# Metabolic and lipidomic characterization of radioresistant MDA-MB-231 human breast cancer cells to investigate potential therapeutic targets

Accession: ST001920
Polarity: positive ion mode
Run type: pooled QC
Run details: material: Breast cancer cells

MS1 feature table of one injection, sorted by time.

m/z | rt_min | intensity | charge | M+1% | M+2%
1036.3 | 1.34 | 2.2e4 | - | - | -
733.8 | 1.34 | 2.2e4 | - | - | -
808.5 | 1.34 | 2.2e4 | - | - | -
806.7 | 1.34 | 1.7e4 | - | - | -
685.2 | 1.34 | 1.7e4 | - | - | -
643.0 | 1.34 | 1.6e4 | - | - | -
734.6 | 1.35 | 3.4e4 | - | - | -
758.8 | 1.35 | 3.1e4 | - | - | -
790.3 | 1.35 | 2.6e4 | - | - | -
810.6 | 1.35 | 2.2e4 | - | - | -
810.2 | 1.35 | 1.9e4 | - | - | -
960.1 | 1.35 | 1.7e4 | - | - | -
821.8 | 1.35 | 1.7e4 | - | - | -
616.8 | 1.35 | 1.7e4 | 1 | 58 | -
531.7 | 1.35 | 1.6e4 | - | - | -
780.5 | 1.35 | 1.6e4 | - | - | -
641.3 | 1.35 | 2.3e4 | - | - | -
628.1 | 1.35 | 2.2e4 | - | - | -
794.7 | 1.35 | 2.1e4 | - | - | -
671.2 | 1.35 | 1.9e4 | - | - | -
811.5 | 1.35 | 1.9e4 | - | - | -
895.2 | 1.35 | 1.8e4 | - | - | -
776.3 | 1.35 | 1.8e4 | - | - | -
745.4 | 1.35 | 1.8e4 | - | - | -
830.8 | 1.35 | 1.6e4 | - | - | -
642.2 | 1.35 | 1.6e4 | - | - | -
608.5 | 1.35 | 3.4e4 | - | - | -
612.9 | 1.35 | 2.1e4 | - | - | -
1169.6 | 1.35 | 1.9e4 | - | - | -
1033.4 | 1.35 | 1.8e4 | - | - | -
833.1 | 1.36 | 2.6e4 | - | - | -
706.5 | 1.36 | 2.1e4 | - | - | -
1008.7 | 1.36 | 2.3e4 | - | - | -
815.2 | 1.36 | 2.1e4 | - | - | -
757.8 | 1.36 | 2.0e4 | - | - | -
596.6 | 1.36 | 1.7e4 | - | - | -
762.5 | 1.36 | 2.8e4 | - | - | -
821.2 | 1.36 | 2.1e4 | - | - | -
633.0 | 1.36 | 2.0e4 | - | - | -
840.6 | 1.36 | 2.0e4 | - | - | -
832.1 | 1.36 | 1.9e4 | - | - | -
895.2 | 1.36 | 1.9e4 | - | - | -
1056.2 | 1.36 | 1.9e4 | - | - | -
783.9 | 1.36 | 1.7e4 | - | - | -
730.4 | 1.36 | 1.6e4 | - | - | -
718.9 | 1.36 | 1.6e4 | - | - | -
782.6 | 1.36 | 3.2e4 | - | - | -
612.3 | 1.36 | 2.0e4 | - | - | -
614.9 | 1.36 | 1.9e4 | - | - | -
822.2 | 1.36 | 2.1e4 | 1 | 70 | -
1072.4 | 1.36 | 1.8e4 | 1 | 70 | -
704.8 | 1.36 | 1.7e4 | - | - | -
1033.8 | 1.36 | 1.6e4 | - | - | -
985.5 | 1.37 | 2.4e4 | - | - | -
774.5 | 1.37 | 2.3e4 | 1 | 75 | -
813.1 | 1.37 | 2.0e4 | 1 | 66 | -
769.3 | 1.37 | 1.8e4 | - | - | -
647.1 | 1.37 | 1.7e4 | - | - | -
1034.4 | 1.37 | 1.7e4 | - | - | -
1014.2 | 1.37 | 3.0e4 | - | - | -
594.4 | 1.37 | 2.8e4 | - | - | -
577.9 | 1.37 | 2.3e4 | - | - | -
782.1 | 1.37 | 1.9e4 | - | - | -
984.4 | 1.37 | 1.7e4 | - | - | -
799.3 | 1.37 | 1.6e4 | - | - | -
610.0 | 1.37 | 2.8e4 | - | - | -
816.5 | 1.37 | 2.6e4 | - | - | -
687.0 | 1.37 | 2.1e4 | - | - | -
508.4 | 1.37 | 1.8e4 | - | - | -
1043.0 | 1.37 | 1.7e4 | - | - | -
835.4 | 1.37 | 1.6e4 | - | - | -
799.6 | 1.37 | 2.3e4 | - | - | -
832.5 | 1.37 | 2.1e4 | - | - | -
607.8 | 1.37 | 1.7e4 | - | - | -
918.5 | 1.37 | 1.7e4 | - | - | -
1042.2 | 1.37 | 1.6e4 | - | - | -
563.4 | 1.37 | 3.1e4 | - | - | -
768.4 | 1.37 | 2.7e4 | - | - | -
718.6 | 1.37 | 2.1e4 | - | - | -
776.7 | 1.37 | 1.7e4 | - | - | -
613.2 | 1.37 | 1.7e4 | - | - | -
612.7 | 1.38 | 2.3e4 | - | - | -
789.9 | 1.38 | 2.1e4 | 1 | 78 | -
1035.7 | 1.38 | 2.1e4 | - | - | -
798.4 | 1.38 | 1.9e4 | - | - | -
686.1 | 1.38 | 1.8e4 | - | - | -
685.7 | 1.38 | 1.7e4 | - | - | -
793.8 | 1.38 | 1.6e4 | - | - | -
826.1 | 1.38 | 1.9e4 | 1 | 70 | -
1036.3 | 1.38 | 1.8e4 | 1 | 100 | -
1070.4 | 1.38 | 1.6e4 | - | - | -
733.6 | 1.38 | 3.3e4 | - | - | -
818.1 | 1.38 | 3.1e4 | - | - | -
578.2 | 1.38 | 2.9e4 | - | - | -
811.4 | 1.38 | 1.8e4 | - | - | -
704.7 | 1.38 | 1.6e4 | - | - | -
623.7 | 1.38 | 1.6e4 | - | - | -
508.6 | 1.38 | 2.3e4 | - | - | -
824.0 | 1.38 | 1.9e4 | - | - | -
797.5 | 1.38 | 1.7e4 | - | - | -
562.5 | 1.38 | 1.6e4 | - | - | -
752.4 | 1.38 | 1.6e4 | - | - | -
810.7 | 1.38 | 2.3e4 | - | - | -
834.8 | 1.38 | 2.2e4 | - | - | -
830.5 | 1.38 | 2.0e4 | - | - | -
774.3 | 1.38 | 1.8e4 | - | - | -
705.5 | 1.38 | 1.7e4 | - | - | -
1026.3 | 1.38 | 1.7e4 | - | - | -
687.5 | 1.38 | 1.7e4 | 1 | 60 | -
609.0 | 1.39 | 2.8e4 | - | - | -
1037.1 | 1.39 | 2.3e4 | 1 | 63 | -
596.0 | 1.39 | 2.2e4 | - | - | -
627.4 | 1.39 | 1.7e4 | - | - | -
818.1 | 1.39 | 3.3e4 | - | - | -
594.1 | 1.39 | 3.3e4 | - | - | -
532.2 | 1.39 | 3.1e4 | - | - | -
684.2 | 1.39 | 2.1e4 | - | - | -
822.7 | 1.39 | 2.1e4 | - | - | -
748.4 | 1.39 | 2.0e4 | - | - | -
774.7 | 1.39 | 3.2e4 | 1 | 49 | -
612.8 | 1.39 | 2.0e4 | - | - | -
600.1 | 1.39 | 1.8e4 | - | - | -
815.3 | 1.39 | 2.7e4 | - | - | -
896.9 | 1.39 | 2.0e4 | - | - | -
704.4 | 1.39 | 1.9e4 | - | - | -
704.5 | 1.40 | 2.3e4 | - | - | -
762.9 | 1.40 | 2.1e4 | - | - | -
1041.1 | 1.40 | 2.0e4 | - | - | -
628.2 | 1.40 | 1.8e4 | - | - | -
772.6 | 1.40 | 1.7e4 | - | - | -
734.5 | 1.40 | 3.4e4 | - | - | -
782.6 | 1.40 | 2.9e4 | - | - | -
895.5 | 1.40 | 2.6e4 | - | - | -
576.5 | 1.40 | 2.3e4 | - | - | -
684.9 | 1.40 | 1.7e4 | - | - | -
848.4 | 1.40 | 1.6e4 | - | - | -
772.9 | 1.40 | 1.6e4 | - | - | -
1036.7 | 1.40 | 2.7e4 | - | - | -
719.5 | 1.40 | 2.1e4 | - | - | -
706.2 | 1.40 | 1.9e4 | - | - | -
812.7 | 1.40 | 1.7e4 | - | - | -
616.9 | 1.40 | 1.6e4 | - | - | -
799.0 | 1.40 | 2.5e4 | - | - | -
1014.4 | 1.40 | 2.4e4 | - | - | -
798.8 | 1.40 | 2.1e4 | - | - | -
626.0 | 1.40 | 1.7e4 | - | - | -
815.1 | 1.40 | 2.3e4 | - | - | -
825.0 | 1.40 | 2.1e4 | - | - | -
769.4 | 1.40 | 1.7e4 | - | - | -
774.4 | 1.40 | 1.7e4 | - | - | -
820.9 | 1.41 | 2.8e4 | - | - | -
744.4 | 1.41 | 1.8e4 | - | - | -
631.3 | 1.41 | 1.7e4 | - | - | -
750.3 | 1.41 | 1.7e4 | 1 | 67 | -
608.7 | 1.41 | 3.3e4 | - | - | -
584.9 | 1.41 | 2.6e4 | - | - | -
984.4 | 1.41 | 2.0e4 | - | - | -
1054.6 | 1.41 | 1.8e4 | - | - | -
814.7 | 1.41 | 1.8e4 | - | - | -
806.9 | 1.41 | 1.7e4 | 1 | 67 | -
849.4 | 1.41 | 1.6e4 | - | - | -
592.5 | 1.41 | 2.6e4 | - | - | -
612.9 | 1.41 | 2.2e4 | - | - | -
822.4 | 1.41 | 1.9e4 | - | - | -
1169.3 | 1.41 | 1.7e4 | - | - | -
629.2 | 1.41 | 1.6e4 | - | - | -
746.5 | 1.41 | 3.4e4 | - | - | -
833.2 | 1.41 | 2.3e4 | - | - | -
608.3 | 1.41 | 2.2e4 | - | - | -
733.2 | 1.41 | 2.2e4 | - | - | -
684.0 | 1.41 | 1.8e4 | - | - | -
592.9 | 1.41 | 2.6e4 | - | - | -
595.4 | 1.41 | 2.3e4 | - | - | -
796.4 | 1.41 | 2.2e4 | - | - | -
721.3 | 1.41 | 2.2e4 | - | - | -
759.6 | 1.42 | 2.7e4 | - | - | -
815.6 | 1.42 | 2.4e4 | - | - | -
633.0 | 1.42 | 1.7e4 | - | - | -
586.0 | 1.42 | 1.6e4 | - | - | -
677.0 | 1.42 | 1.6e4 | - | - | -
616.2 | 1.42 | 1.6e4 | - | - | -
759.6 | 1.42 | 2.9e4 | - | - | -
632.9 | 1.42 | 1.7e4 | - | - | -
816.7 | 1.42 | 3.2e4 | - | - | -
806.6 | 1.42 | 2.2e4 | - | - | -
593.5 | 1.42 | 2.0e4 | - | - | -
794.3 | 1.42 | 2.0e4 | - | - | -
641.1 | 1.42 | 1.9e4 | - | - | -
823.1 | 1.42 | 1.9e4 | - | - | -
622.3 | 1.42 | 1.8e4 | - | - | -
1041.7 | 1.42 | 1.7e4 | - | - | -
623.8 | 1.42 | 1.7e4 | - | - | -
623.0 | 1.42 | 1.6e4 | - | - | -
522.4 | 1.42 | 1.6e4 | - | - | -
578.7 | 1.42 | 3.4e4 | - | - | -
504.6 | 1.42 | 1.8e4 | - | - | -
592.5 | 1.42 | 3.1e4 | - | - | -
593.2 | 1.42 | 2.4e4 | - | - | -
625.1 | 1.42 | 2.2e4 | - | - | -
731.7 | 1.42 | 1.9e4 | - | - | -
688.1 | 1.42 | 1.8e4 | - | - | -
1037.2 | 1.42 | 1.7e4 | - | - | -
671.9 | 1.42 | 1.6e4 | - | - | -
808.5 | 1.43 | 2.4e4 | - | - | -
821.0 | 1.43 | 2.4e4 | - | - | -
576.6 | 1.43 | 2.3e4 | - | - | -
564.1 | 1.43 | 2.1e4 | - | - | -
799.5 | 1.43 | 1.8e4 | - | - | -
810.4 | 1.43 | 2.5e4 | - | - | -
809.4 | 1.43 | 2.3e4 | - | - | -
832.6 | 1.43 | 2.2e4 | - | - | -
703.5 | 1.43 | 1.9e4 | - | - | -
1032.3 | 1.43 | 1.9e4 | - | - | -
811.1 | 1.43 | 1.8e4 | - | - | -
617.8 | 1.43 | 1.7e4 | - | - | -
580.7 | 1.43 | 1.7e4 | - | - | -
630.9 | 1.43 | 1.7e4 | - | - | -
733.5 | 1.43 | 3.2e4 | - | - | -
611.3 | 1.43 | 3.0e4 | - | - | -
747.6 | 1.43 | 1.8e4 | - | - | -
640.7 | 1.43 | 1.8e4 | - | - | -
590.6 | 1.43 | 1.7e4 | - | - | -
580.4 | 1.43 | 1.7e4 | - | - | -
758.2 | 1.43 | 3.3e4 | - | - | -
895.8 | 1.43 | 2.5e4 | - | - | -
591.5 | 1.43 | 1.9e4 | - | - | -
800.1 | 1.44 | 2.9e4 | - | - | -
814.7 | 1.44 | 2.5e4 | - | - | -
1038.6 | 1.44 | 2.2e4 | - | - | -
824.1 | 1.44 | 2.1e4 | - | - | -
748.5 | 1.44 | 2.0e4 | - | - | -
811.9 | 1.44 | 1.9e4 | - | - | -
766.3 | 1.44 | 1.8e4 | - | - | -
504.7 | 1.44 | 1.8e4 | - | - | -
565.0 | 1.44 | 1.7e4 | - | - | -
985.2 | 1.44 | 2.4e4 | - | - | -
822.7 | 1.44 | 2.3e4 | - | - | -
811.5 | 1.44 | 2.0e4 | - | - | -
792.6 | 1.44 | 1.9e4 | - | - | -
797.6 | 1.44 | 1.9e4 | - | - | -
792.4 | 1.44 | 1.8e4 | - | - | -
769.5 | 1.44 | 1.8e4 | 1 | 63 | -
1039.3 | 1.44 | 1.6e4 | - | - | -
629.3 | 1.44 | 1.6e4 | - | - | -
815.8 | 1.44 | 2.4e4 | - | - | -
826.0 | 1.44 | 2.2e4 | - | - | -
564.1 | 1.44 | 2.2e4 | - | - | -
596.1 | 1.44 | 2.2e4 | - | - | -
1038.9 | 1.44 | 1.7e4 | - | - | -
614.2 | 1.44 | 1.9e4 | - | - | -
776.1 | 1.44 | 1.8e4 | - | - | -
824.9 | 1.44 | 1.7e4 | - | - | -
828.8 | 1.44 | 1.6e4 | - | - | -
895.2 | 1.44 | 2.6e4 | - | - | -
814.6 | 1.44 | 2.4e4 | - | - | -
598.9 | 1.44 | 1.7e4 | - | - | -
628.8 | 1.44 | 1.6e4 | - | - | -
522.8 | 1.44 | 1.6e4 | - | - | -
805.2 | 1.45 | 2.8e4 | - | - | -
703.6 | 1.45 | 2.1e4 | 1 | 67 | -
793.5 | 1.45 | 1.6e4 | - | - | -
625.0 | 1.45 | 2.1e4 | - | - | -
592.3 | 1.45 | 2.1e4 | - | - | -
944.0 | 1.45 | 1.6e4 | 1 | 74 | -
532.1 | 1.45 | 2.6e4 | - | - | -
537.0 | 1.45 | 2.0e4 | - | - | -
822.3 | 1.45 | 2.0e4 | - | - | -
822.8 | 1.45 | 1.9e4 | - | - | -
986.2 | 1.45 | 1.7e4 | - | - | -
832.1 | 1.45 | 2.4e4 | - | - | -
679.3 | 1.45 | 2.3e4 | - | - | -
796.7 | 1.45 | 1.9e4 | - | - | -
691.4 | 1.45 | 1.7e4 | - | - | -
643.0 | 1.45 | 1.7e4 | - | - | -
1008.3 | 1.45 | 1.6e4 | - | - | -
781.4 | 1.45 | 1.6e4 | - | - | -
812.4 | 1.45 | 1.6e4 | - | - | -
820.5 | 1.45 | 2.8e4 | - | - | -
613.4 | 1.45 | 1.7e4 | - | - | -
1055.9 | 1.45 | 1.7e4 | - | - | -
719.4 | 1.45 | 1.6e4 | - | - | -
735.6 | 1.45 | 1.6e4 | - | - | -
685.3 | 1.45 | 1.6e4 | - | - | -
782.5 | 1.46 | 3.1e4 | - | - | -
718.4 | 1.46 | 2.2e4 | - | - | -
1008.6 | 1.46 | 2.2e4 | - | - | -
508.4 | 1.46 | 1.9e4 | - | - | -
580.0 | 1.46 | 1.7e4 | - | - | -
1033.3 | 1.46 | 1.7e4 | - | - | -
1037.0 | 1.46 | 1.7e4 | - | - | -
622.7 | 1.46 | 1.7e4 | - | - | -
1034.9 | 1.46 | 2.3e4 | - | - | -
562.6 | 1.46 | 2.1e4 | - | - | -
797.9 | 1.46 | 2.0e4 | - | - | -
577.3 | 1.46 | 1.8e4 | - | - | -
1056.5 | 1.46 | 1.6e4 | - | - | -
1014.7 | 1.46 | 1.6e4 | - | - | -
1032.4 | 1.46 | 1.6e4 | - | - | -
816.9 | 1.46 | 2.7e4 | - | - | -
1014.2 | 1.46 | 2.3e4 | - | - | -
789.9 | 1.46 | 2.1e4 | 1 | 81 | -
615.2 | 1.46 | 2.1e4 | - | - | -
821.7 | 1.46 | 1.9e4 | - | - | -
789.6 | 1.46 | 3.1e4 | 1 | 75 | -
759.9 | 1.46 | 3.0e4 | - | - | -
627.0 | 1.46 | 2.4e4 | - | - | -
706.5 | 1.46 | 2.3e4 | - | - | -
809.4 | 1.46 | 1.9e4 | - | - | -
522.8 | 1.46 | 1.8e4 | - | - | -
579.4 | 1.46 | 2.6e4 | - | - | -
585.5 | 1.46 | 1.8e4 | - | - | -
842.9 | 1.46 | 1.7e4 | - | - | -
796.1 | 1.46 | 1.6e4 | - | - | -
775.1 | 1.47 | 2.3e4 | - | - | -
721.8 | 1.47 | 2.1e4 | - | - | -
596.2 | 1.47 | 1.9e4 | - | - | -
826.2 | 1.47 | 1.8e4 | - | - | -
834.5 | 1.47 | 1.7e4 | - | - | -
984.2 | 1.47 | 1.6e4 | - | - | -
774.7 | 1.47 | 2.4e4 | - | - | -
721.2 | 1.47 | 2.3e4 | - | - | -
1035.8 | 1.47 | 2.1e4 | - | - | -
744.4 | 1.47 | 2.1e4 | - | - | -
623.5 | 1.47 | 1.7e4 | - | - | -
563.5 | 1.47 | 2.9e4 | - | - | -
809.4 | 1.47 | 2.1e4 | - | - | -
626.5 | 1.47 | 2.0e4 | - | - | -
1034.4 | 1.47 | 1.7e4 | - | - | -
1169.3 | 1.47 | 1.7e4 | 1 | 77 | -
766.4 | 1.47 | 1.7e4 | - | - | -
746.6 | 1.47 | 3.0e4 | - | - | -
782.5 | 1.47 | 2.5e4 | 1 | 74 | -
896.2 | 1.47 | 2.3e4 | - | - | -
718.5 | 1.47 | 2.2e4 | - | - | -
1039.5 | 1.47 | 2.0e4 | - | - | -
794.5 | 1.47 | 1.8e4 | - | - | -
692.8 | 1.47 | 1.6e4 | - | - | -
564.9 | 1.47 | 1.6e4 | - | - | -
1014.2 | 1.47 | 2.7e4 | - | - | -
808.6 | 1.47 | 2.4e4 | 1 | 64 | -
985.4 | 1.47 | 2.1e4 | - | - | -
607.8 | 1.47 | 2.1e4 | - | - | -
640.0 | 1.47 | 1.7e4 | - | - | -
773.9 | 1.47 | 1.6e4 | - | - | -
762.0 | 1.48 | 3.5e4 | - | - | -
608.7 | 1.48 | 3.4e4 | 1 | 60 | -
772.6 | 1.48 | 1.9e4 | - | - | -
793.3 | 1.48 | 1.7e4 | - | - | -
591.3 | 1.48 | 1.6e4 | - | - | -
1039.9 | 1.48 | 1.6e4 | - | - | -
815.2 | 1.48 | 2.3e4 | - | - | -
593.4 | 1.48 | 2.2e4 | - | - | -
834.0 | 1.48 | 2.0e4 | - | - | -
565.0 | 1.48 | 1.9e4 | - | - | -
703.9 | 1.48 | 1.9e4 | - | - | -
752.5 | 1.48 | 1.9e4 | - | - | -
633.0 | 1.48 | 1.7e4 | - | - | -
686.1 | 1.48 | 1.7e4 | - | - | -
641.4 | 1.48 | 1.6e4 | - | - | -
685.0 | 1.48 | 2.3e4 | - | - | -
1041.7 | 1.48 | 1.9e4 | 1 | 84 | -
1036.7 | 1.48 | 3.1e4 | - | - | -
776.5 | 1.48 | 2.1e4 | - | - | -
774.1 | 1.48 | 1.8e4 | - | - | -
1036.9 | 1.49 | 1.9e4 | - | - | -
986.2 | 1.49 | 1.8e4 | - | - | -
1042.4 | 1.49 | 1.6e4 | - | - | -
1009.9 | 1.49 | 3.3e4 | - | - | -
613.1 | 1.49 | 2.3e4 | - | - | -
747.6 | 1.49 | 2.1e4 | - | - | -
796.0 | 1.49 | 2.0e4 | - | - | -
611.6 | 1.49 | 1.7e4 | - | - | -
577.3 | 1.49 | 1.6e4 | - | - | -
627.7 | 1.49 | 1.6e4 | 1 | 65 | -
1013.8 | 1.49 | 3.3e4 | - | - | -
592.7 | 1.49 | 2.9e4 | - | - | -
832.9 | 1.49 | 2.4e4 | - | - | -
718.7 | 1.49 | 2.2e4 | - | - | -
641.1 | 1.49 | 2.1e4 | - | - | -
686.2 | 1.49 | 1.9e4 | - | - | -
580.3 | 1.49 | 1.6e4 | - | - | -
703.6 | 1.49 | 2.6e4 | - | - | -
790.3 | 1.49 | 2.3e4 | - | - | -
684.1 | 1.49 | 2.2e4 | - | - | -
784.7 | 1.49 | 3.4e4 | - | - | -
611.2 | 1.49 | 3.3e4 | - | - | -
608.9 | 1.49 | 3.2e4 | - | - | -
799.3 | 1.49 | 2.6e4 | - | - | -
585.0 | 1.49 | 2.5e4 | - | - | -
732.0 | 1.49 | 1.9e4 | - | - | -
617.0 | 1.49 | 1.7e4 | - | - | -
582.8 | 1.49 | 1.6e4 | - | - | -
733.5 | 1.50 | 3.0e4 | - | - | -
614.7 | 1.50 | 2.0e4 | - | - | -
780.4 | 1.50 | 1.9e4 | 1 | 59 | -
1035.2 | 1.50 | 1.8e4 | - | - | -
606.6 | 1.50 | 1.7e4 | - | - | -
1168.6 | 1.50 | 1.6e4 | - | - | -
821.1 | 1.50 | 2.5e4 | - | - | -
805.9 | 1.50 | 2.3e4 | - | - | -
